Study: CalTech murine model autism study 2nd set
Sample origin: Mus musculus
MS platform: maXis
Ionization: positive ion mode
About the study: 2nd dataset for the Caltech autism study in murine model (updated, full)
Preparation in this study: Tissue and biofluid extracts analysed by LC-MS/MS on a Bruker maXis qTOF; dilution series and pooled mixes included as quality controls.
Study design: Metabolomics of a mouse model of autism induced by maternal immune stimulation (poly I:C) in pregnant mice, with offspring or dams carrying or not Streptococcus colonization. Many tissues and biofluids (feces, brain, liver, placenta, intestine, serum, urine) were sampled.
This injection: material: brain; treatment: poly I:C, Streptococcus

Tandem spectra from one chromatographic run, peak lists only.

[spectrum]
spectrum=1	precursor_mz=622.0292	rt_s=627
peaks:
129.0738=0.03
148.0755=0.03
158.1163=0.03
183.9831=0.03
184.0729=0.04
229.9142=0.03
232.9176=0.03
240.0726=0.03
243.9480=0.03
248.9127=0.03
250.9156=0.04
254.9158=0.03
267.9435=0.03
274.9347=0.03
290.9419=0.03
308.0861=0.04
308.9952=0.03
312.6632=0.04
339.2917=0.03
393.9771=0.06
413.9817=0.11
455.9462=0.03
455.9711=0.04
457.2763=0.03
475.9944=0.07
477.9889=0.06
494.0009=0.03
540.0089=0.06
548.1334=0.03
557.9426=0.03
582.2664=0.04
587.9368=0.04
618.5063=0.03
619.3699=0.18
620.3713=0.07
622.0259=1.00

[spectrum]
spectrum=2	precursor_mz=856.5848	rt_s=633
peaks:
86.0987=0.03
97.1063=0.03
125.0003=0.05
146.9828=0.23
163.0218=0.05
164.9915=0.05
171.1183=0.04
184.0756=0.53
207.9986=0.24
231.8232=0.04
267.0715=0.04
285.9453=0.04
305.9849=0.10
351.2805=0.04
506.3604=0.03
599.5039=0.30
600.5145=0.08
649.5383=0.03
650.5131=0.03
651.5364=0.18
671.4852=0.04
673.5182=0.41
674.5173=0.21
675.5124=0.03
772.4985=0.04
797.4540=0.07
797.5054=0.25
798.5215=0.17
799.5006=0.06
834.4957=0.03
834.6017=0.04
852.5305=0.07
853.5496=0.10
854.5194=0.04
854.5739=0.05
856.5809=1.00

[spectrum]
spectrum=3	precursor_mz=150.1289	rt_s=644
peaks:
91.0533=0.05
150.1295=1.00

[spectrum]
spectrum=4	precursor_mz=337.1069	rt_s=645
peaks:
151.1036=0.17
215.1022=0.08
294.8987=0.08
296.3136=0.11
322.2072=0.12
335.2118=0.30
335.3398=0.09
337.1066=1.00

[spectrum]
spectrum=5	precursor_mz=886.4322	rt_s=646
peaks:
87.0446=0.09
119.0877=0.14
203.1815=0.18
253.2797=0.09
253.9380=0.08
264.2738=0.79
281.0934=0.08
283.0209=0.22
339.2905=0.09
341.3084=0.12
393.2461=0.11
501.1248=0.09
518.5353=0.09
538.1417=0.08
548.5491=0.13
549.5412=0.13
595.2151=0.08
625.5227=0.42
626.5200=0.20
627.5371=1.00
628.5403=0.43
698.5319=0.12
792.6888=0.08
850.4074=0.07
867.4108=0.08
868.4184=0.54
869.4269=0.43
870.4158=0.12
872.6352=0.11
882.4016=0.08
882.5237=0.27
882.5952=0.29
883.5255=0.11
883.6066=0.13
884.5689=0.09
886.4209=0.17

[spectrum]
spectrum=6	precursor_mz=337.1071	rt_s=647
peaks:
113.0997=0.11
196.8868=0.20
211.1435=0.05
279.1528=0.17
280.2821=0.13
316.8648=0.10
319.2962=0.15
320.1927=0.17
334.8951=0.12
335.1140=0.09
335.3573=0.15
337.1078=1.00

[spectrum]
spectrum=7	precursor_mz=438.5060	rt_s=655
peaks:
86.0971=0.02
129.0658=0.01
140.9415=0.02
160.9796=0.02
163.0199=0.02
175.0088=0.01
177.0097=0.02
181.0276=0.03
183.0071=0.02
184.0775=0.02
189.0149=0.03
190.9199=0.02
193.0227=0.02
194.0266=0.02
199.0358=0.02
233.7418=0.01
241.0402=0.02
334.0188=0.02
340.7722=0.02
342.8112=0.02
349.1831=0.03
349.7359=0.02
367.2012=0.05
368.2087=0.02
369.2018=0.03
369.2358=0.02
371.2012=0.02
384.1985=0.02
390.2231=0.02
395.2187=0.02
396.2414=0.02
396.7453=0.02
397.8350=0.02
404.7600=0.02
405.7599=0.03
438.5051=1.00

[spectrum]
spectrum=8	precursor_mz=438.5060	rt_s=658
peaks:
86.0861=0.02
86.0967=0.03
95.0879=0.02
125.0017=0.02
140.9887=0.02
146.9663=0.02
174.9929=0.01
176.9887=0.03
181.0277=0.01
187.0297=0.02
189.0083=0.04
191.0232=0.02
195.0211=0.02
199.0254=0.02
203.1302=0.01
215.0178=0.01
240.0971=0.03
270.0281=0.01
287.0549=0.02
331.1753=0.04
349.1877=0.03
351.2019=0.02
367.1952=0.03
368.1866=0.02
368.2136=0.01
369.2018=0.02
372.2043=0.03
377.1932=0.01
379.1667=0.01
404.7762=0.05
405.2590=0.02
411.0500=0.02
418.2754=0.02
418.9995=0.02
419.2433=0.03
438.5067=1.00

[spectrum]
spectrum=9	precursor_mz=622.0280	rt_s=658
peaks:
95.0897=0.03
115.0768=0.04
122.9924=0.02
131.0893=0.04
184.1052=0.02
207.9529=0.03
212.9183=0.03
245.9457=0.02
248.9243=0.03
250.9113=0.02
252.1411=0.04
271.1525=0.03
277.1627=0.03
285.9507=0.02
287.9440=0.02
289.9483=0.02
290.0110=0.03
324.2866=0.02
329.9576=0.02
331.9589=0.03
352.9971=0.03
385.2166=0.02
393.9738=0.03
413.9755=0.05
437.1136=0.02
455.9881=0.05
477.9425=0.02
477.9957=0.02
540.0030=0.12
558.0429=0.03
619.3640=0.29
619.4210=0.03
620.1894=0.02
620.3602=0.08
620.4378=0.02
622.0317=1.00

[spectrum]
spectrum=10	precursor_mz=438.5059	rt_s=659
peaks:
87.0455=0.04
87.1016=0.02
116.9776=0.02
124.0828=0.02
125.0013=0.02
152.9943=0.02
163.0251=0.03
172.9924=0.04
179.0036=0.04
185.0140=0.03
185.0651=0.02
189.0075=0.04
198.9843=0.02
215.2664=0.02
240.0998=0.03
242.2899=0.02
259.9899=0.02
293.1430=0.02
313.1711=0.04
330.9649=0.02
331.1778=0.02
338.3407=0.02
349.1950=0.03
350.1878=0.02
351.1789=0.03
351.3280=0.02
356.1979=0.02
367.2007=0.06
368.2077=0.04
369.1918=0.04
395.2843=0.02
406.2350=0.02
416.2643=0.03
419.2621=0.03
429.1614=0.02
438.5046=1.00

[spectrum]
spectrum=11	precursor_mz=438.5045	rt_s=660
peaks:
86.0977=0.03
95.0859=0.03
125.0031=0.05
140.9891=0.02
156.9853=0.02
158.9976=0.03
173.0135=0.02
174.9892=0.04
175.8123=0.02
181.0249=0.02
186.9837=0.02
189.0243=0.04
191.0271=0.04
199.0053=0.02
227.0630=0.02
239.2406=0.05
240.1053=0.03
258.0033=0.03
297.1532=0.02
300.1194=0.02
331.1831=0.04
347.6910=0.02
349.1943=0.02
351.1813=0.03
353.7052=0.02
359.1065=0.02
367.2043=0.10
368.2149=0.02
370.2048=0.02
371.1957=0.02
372.2111=0.03
395.7600=0.02
404.7567=0.02
405.2559=0.02
419.2467=0.02
438.5049=1.00

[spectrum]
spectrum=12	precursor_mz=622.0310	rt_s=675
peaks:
87.0471=0.05
133.1040=0.04
146.1131=0.05
168.0064=0.04
168.9751=0.04
211.0986=0.03
216.1087=0.03
233.1755=0.09
244.9314=0.05
245.9408=0.04
247.9427=0.04
250.9704=0.04
268.8053=0.04
275.9185=0.03
331.9625=0.09
371.9696=0.03
376.0272=0.03
393.9692=0.05
434.9759=0.04
455.9951=0.03
473.2700=0.04
475.9951=0.04
477.9843=0.06
478.3297=0.04
516.3286=0.04
525.8268=0.04
539.9634=0.03
540.0113=0.07
574.4058=0.05
581.0380=0.03
602.0372=0.03
618.4016=0.03
618.6559=0.03
619.3682=0.45
620.3721=0.11
622.0334=1.00

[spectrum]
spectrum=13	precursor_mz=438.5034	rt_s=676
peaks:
95.0870=0.02
145.0219=0.02
147.0017=0.02
163.0240=0.03
167.0399=0.02
173.1009=0.02
174.9926=0.02
183.9944=0.02
185.0103=0.02
185.0795=0.02
189.0924=0.02
199.0808=0.02
209.0841=0.02
215.0608=0.02
218.9365=0.02
239.2357=0.02
244.2640=0.02
255.0924=0.02
257.8810=0.02
306.3234=0.02
331.1814=0.05
349.1908=0.03
359.1164=0.02
367.1719=0.03
367.1963=0.03
369.1999=0.07
372.2088=0.04
395.1591=0.02
400.1964=0.02
404.7295=0.02
405.2612=0.04
405.7665=0.03
406.2421=0.02
413.7659=0.04
418.2834=0.02
438.5053=1.00

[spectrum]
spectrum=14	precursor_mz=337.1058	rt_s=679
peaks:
125.0198=0.08
194.1991=0.08
201.1385=0.11
203.1096=0.10
205.1124=0.10
219.1765=0.10
229.1596=0.10
279.1576=0.05
288.7109=0.10
335.0714=0.08
335.1884=0.08
335.2193=0.50
337.1094=1.00

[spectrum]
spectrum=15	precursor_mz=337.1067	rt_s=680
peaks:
85.1025=0.07
221.1509=0.06
230.1497=0.12
233.1588=0.05
241.0826=0.07
245.2283=0.05
293.2578=0.09
335.2278=0.10
335.2634=0.06
335.2946=0.06
337.1061=1.00

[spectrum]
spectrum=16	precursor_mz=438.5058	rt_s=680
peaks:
116.9809=0.03
125.0023=0.02
141.1551=0.04
142.9968=0.02
169.0256=0.03
170.0603=0.03
173.0149=0.03
184.0768=0.03
184.9828=0.02
185.0120=0.03
186.2302=0.04
200.9945=0.02
209.0817=0.03
213.0733=0.03
234.9590=0.02
236.0554=0.03
241.2177=0.02
242.2197=0.03
244.2632=0.18
245.2651=0.04
252.9387=0.03
257.0974=0.02
270.3186=0.03
318.9469=0.02
319.6898=0.03
349.1935=0.02
351.1335=0.03
362.2061=0.02
364.1674=0.02
396.2718=0.02
396.4182=0.03
405.7467=0.02
419.2522=0.02
423.2082=0.02
436.2619=0.02
438.5042=1.00

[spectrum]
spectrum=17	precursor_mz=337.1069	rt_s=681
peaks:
88.0480=0.11
125.0203=0.10
133.0879=0.06
222.1611=0.07
223.1287=0.07
236.2193=0.05
263.1246=0.06
290.1502=0.05
303.3072=0.06
317.2025=0.09
319.2940=0.08
321.3143=0.10
335.1814=0.08
335.2141=0.06
335.2295=0.05
337.1073=1.00

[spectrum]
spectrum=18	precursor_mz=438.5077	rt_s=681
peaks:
109.1033=0.03
123.0543=0.02
124.8765=0.03
125.0038=0.01
132.1007=0.02
151.0081=0.03
162.9922=0.02
167.0390=0.02
173.9211=0.01
174.9516=0.02
177.0069=0.02
184.0781=0.02
192.0155=0.02
199.9418=0.02
201.0144=0.02
203.0538=0.02
213.1484=0.02
226.2612=0.02
230.1151=0.02
244.2639=0.15
254.2939=0.02
305.9759=0.02
307.9848=0.02
310.2993=0.03
331.1683=0.03
349.1878=0.02
367.1688=0.02
367.1986=0.04
369.1772=0.02
395.7594=0.02
396.2602=0.02
399.2906=0.02
406.7549=0.02
407.2681=0.04
436.3578=0.02
438.5045=1.00

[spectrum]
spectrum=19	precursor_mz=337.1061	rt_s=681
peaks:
95.0845=0.09
114.1269=0.06
126.0303=0.10
174.0265=0.10
179.0992=0.09
187.0272=0.09
223.0248=0.04
251.1250=0.07
277.1738=0.05
279.1806=0.06
315.1932=0.06
317.1458=0.07
322.1935=0.07
335.1778=0.12
335.2172=0.12
337.1075=1.00

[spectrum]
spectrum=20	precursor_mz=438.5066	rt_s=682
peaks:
124.1184=0.02
135.0023=0.02
144.9590=0.04
145.1277=0.02
157.0134=0.02
163.9817=0.02
169.0545=0.02
173.0129=0.04
175.0109=0.02
184.0740=0.02
185.0091=0.03
186.2213=0.02
186.9856=0.03
189.0139=0.02
191.0227=0.03
204.9995=0.02
220.9971=0.03
225.0288=0.02
232.0557=0.03
244.2640=0.06
274.1029=0.03
328.1911=0.02
331.1864=0.06
349.1980=0.05
351.1771=0.02
353.0025=0.02
354.0363=0.02
363.3294=0.02
367.1982=0.06
395.2707=0.02
396.7474=0.02
397.2024=0.02
405.2792=0.02
420.2584=0.02
430.0775=0.03
438.5072=1.00

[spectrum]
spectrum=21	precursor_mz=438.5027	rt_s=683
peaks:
118.9816=0.03
125.0042=0.03
149.0151=0.03
154.9653=0.03
170.9973=0.02
175.1286=0.03
176.9881=0.03
177.0115=0.04
189.0648=0.04
195.0696=0.03
203.0332=0.03
211.0810=0.03
240.0965=0.04
242.2010=0.03
244.2677=0.04
285.2232=0.03
291.1931=0.02
326.1508=0.02
348.2019=0.03
349.1972=0.07
367.2000=0.06
368.2093=0.05
369.1943=0.03
395.1002=0.03
395.7570=0.03
396.2196=0.04
413.1360=0.03
413.7853=0.03
416.2663=0.03
417.2808=0.03
419.2564=0.04
420.2707=0.03
436.2002=0.02
436.4610=0.04
436.7715=0.04
438.5044=1.00

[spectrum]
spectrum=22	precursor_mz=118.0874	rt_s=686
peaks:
76.9284=0.03
118.0875=1.00

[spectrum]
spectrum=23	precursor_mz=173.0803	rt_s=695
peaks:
130.0651=0.09
133.1042=0.11
173.0811=1.00

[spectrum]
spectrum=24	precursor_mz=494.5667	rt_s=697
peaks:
115.0811=0.02
124.1250=0.03
125.0018=0.02
139.9848=0.02
177.0013=0.04
179.0352=0.04
195.0262=0.03
224.1482=0.01
267.9771=0.02
283.1654=0.03
296.6806=0.01
336.9865=0.02
338.9753=0.02
408.4523=0.01
413.3247=0.03
449.8301=0.02
467.0001=0.02
473.0646=0.02
476.5233=0.02
478.4099=0.03
488.9973=0.02
492.3046=0.03
492.3560=0.03
494.5644=1.00

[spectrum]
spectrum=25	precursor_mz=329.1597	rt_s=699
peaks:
77.0043=0.09
85.0982=0.12
125.0320=0.09
186.9808=0.08
194.1375=0.08
207.1220=0.08
222.8625=0.07
232.8622=0.09
233.8618=0.09
263.8913=0.06
265.8787=0.06
265.9836=0.06
268.2714=0.08
280.9846=0.06
281.9058=0.09
282.8988=0.08
284.8226=0.14
286.3131=0.09
286.9156=0.08
325.9762=0.07
329.1575=1.00

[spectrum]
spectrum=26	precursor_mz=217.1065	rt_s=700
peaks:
128.9250=0.05
153.9373=0.07
158.0848=0.09
171.9512=0.06
173.0980=0.09
174.0662=0.10
174.9627=0.07
175.1000=0.07
194.9753=0.11
198.0949=0.08
202.1214=0.07
217.1081=1.00

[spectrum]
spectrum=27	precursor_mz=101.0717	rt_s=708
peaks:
79.9966=0.07
98.0075=0.09
101.0737=1.00

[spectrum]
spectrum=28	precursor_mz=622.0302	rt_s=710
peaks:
81.0324=0.08
87.0456=0.07
115.0713=0.06
117.0312=0.05
187.9467=0.04
205.9649=0.04
206.9735=0.04
215.9171=0.04
229.9262=0.04
250.8860=0.04
252.0317=0.07
272.9359=0.04
274.9372=0.08
279.0793=0.08
285.9524=0.05
319.2135=0.04
343.1693=0.05
351.9581=0.04
382.0902=0.05
393.9691=0.11
413.2372=0.05
413.9752=0.05
455.9859=0.06
477.9887=0.11
485.1243=0.04
540.0332=0.06
555.8974=0.05
573.3739=0.05
592.1269=0.06
618.9137=0.09
619.3664=0.43
619.4568=0.11
620.3110=0.08
620.3646=0.23
620.4211=0.06
622.0329=1.00

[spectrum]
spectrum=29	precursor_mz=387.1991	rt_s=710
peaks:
95.0875=0.12
124.0183=0.07
127.0413=0.11
286.1390=0.09
300.2395=0.06
315.8987=0.09
341.1436=0.06
358.3619=0.10
383.7702=0.10
385.2101=0.08
385.2833=0.35
387.1993=1.00

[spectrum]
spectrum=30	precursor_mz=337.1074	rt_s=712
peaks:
138.9044=0.11
153.1615=0.12
179.0794=0.11
195.1116=0.12
222.1020=0.08
223.1336=0.08
251.9810=0.08
294.2286=0.08
296.1940=0.07
319.3151=0.12
335.1454=0.07
335.1973=0.09
335.2231=0.09
337.1111=1.00

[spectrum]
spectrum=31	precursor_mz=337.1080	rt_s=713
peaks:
130.9865=0.10
137.0537=0.06
169.0097=0.06
175.1318=0.07
176.9998=0.08
192.1369=0.14
198.8819=0.07
321.2634=0.07
331.9645=0.08
335.1849=0.09
335.2195=0.04
335.2453=0.05
337.1081=1.00

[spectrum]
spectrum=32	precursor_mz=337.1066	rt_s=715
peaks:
97.1025=0.06
100.0850=0.06
113.0980=0.08
118.9596=0.04
171.1409=0.05
186.1215=0.04
223.0307=0.07
225.1247=0.08
301.1465=0.06
320.1514=0.06
320.3021=0.10
335.1669=0.06
335.2551=0.05
337.1078=1.00

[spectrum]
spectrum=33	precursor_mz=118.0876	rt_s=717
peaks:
76.9328=0.02
118.0879=1.00

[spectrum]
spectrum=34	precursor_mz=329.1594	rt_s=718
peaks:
85.0648=0.10
90.9762=0.08
115.9640=0.12
122.1052=0.14
123.9703=0.13
134.9993=0.09
149.0745=0.19
155.0367=0.06
194.8604=0.09
228.8723=0.07
228.8995=0.08
232.8519=0.07
236.8919=0.13
240.8742=0.08
254.9061=0.07
263.8934=0.11
281.1121=0.08
281.9124=0.09
282.2823=0.24
282.9001=0.10
283.1535=0.10
283.8976=0.09
286.8861=0.14
286.9206=0.12
289.1414=0.09
290.1137=0.08
304.6876=0.10
327.0592=0.08
327.2484=0.06
329.1571=1.00

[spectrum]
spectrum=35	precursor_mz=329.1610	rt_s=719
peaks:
123.0421=0.09
127.0765=0.13
149.0637=0.05
203.0289=0.08
213.0373=0.07
247.8786=0.14
261.8571=0.12
263.8990=0.17
268.2715=0.09
278.9790=0.05
280.9017=0.06
281.9057=0.15
283.1582=0.09
305.9684=0.08
305.9951=0.04
321.9330=0.08
327.2303=0.11
327.2879=0.11
329.1597=1.00

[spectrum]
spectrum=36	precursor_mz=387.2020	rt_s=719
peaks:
80.9470=0.05
111.1168=0.08
126.1031=0.08
139.0411=0.05
213.0756=0.07
216.9217=0.07
262.0244=0.07
339.1674=0.07
341.1922=0.07
384.6973=0.11
385.2188=0.13
385.2579=1.00
385.2943=0.18
385.3827=0.06
387.2027=0.58

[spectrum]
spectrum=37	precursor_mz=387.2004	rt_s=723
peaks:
220.9427=0.04
248.2413=0.07
304.9764=0.07
308.9340=0.07
309.2175=0.07
315.1074=0.08
317.6544=0.04
341.1704=0.06
341.1992=0.10
341.9796=0.08
351.7313=0.06
353.2860=0.09
369.2612=0.07
381.2663=0.07
385.1917=0.11
385.2528=0.29
385.2950=0.31
387.2004=1.00

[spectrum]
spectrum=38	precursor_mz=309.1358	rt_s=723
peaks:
87.0469=0.10
135.0028=0.11
140.9596=0.10
191.0024=0.11
228.1571=0.08
249.2622=0.11
253.1064=0.10
268.3117=0.12
307.0900=0.10
307.1506=0.11
309.1316=1.00

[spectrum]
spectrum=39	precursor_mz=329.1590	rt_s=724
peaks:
80.9443=0.06
119.0828=0.07
124.0898=0.07
169.0329=0.07
180.9129=0.09
213.8812=0.09
215.1446=0.06
216.8900=0.07
235.9040=0.15
239.1151=0.06
240.8722=0.12
242.8762=0.03
244.8946=0.09
245.8978=0.07
247.8788=0.06
253.8977=0.04
263.8477=0.07
263.8952=0.20
264.8937=0.08
280.9067=0.07
281.9128=0.14
282.7168=0.12
282.8206=0.06
283.1530=0.20
285.9130=0.08
286.3087=0.06
302.0366=0.04
327.1518=0.07
327.1835=0.06
327.2336=0.06
329.1567=1.00

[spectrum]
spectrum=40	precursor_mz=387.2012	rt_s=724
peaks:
111.0427=0.07
189.1123=0.05
191.9814=0.07
197.0100=0.08
218.9234=0.05
283.1546=0.05
315.1024=0.05
342.1843=0.07
343.9987=0.07
385.2494=0.15
385.2900=0.24
387.2013=1.00
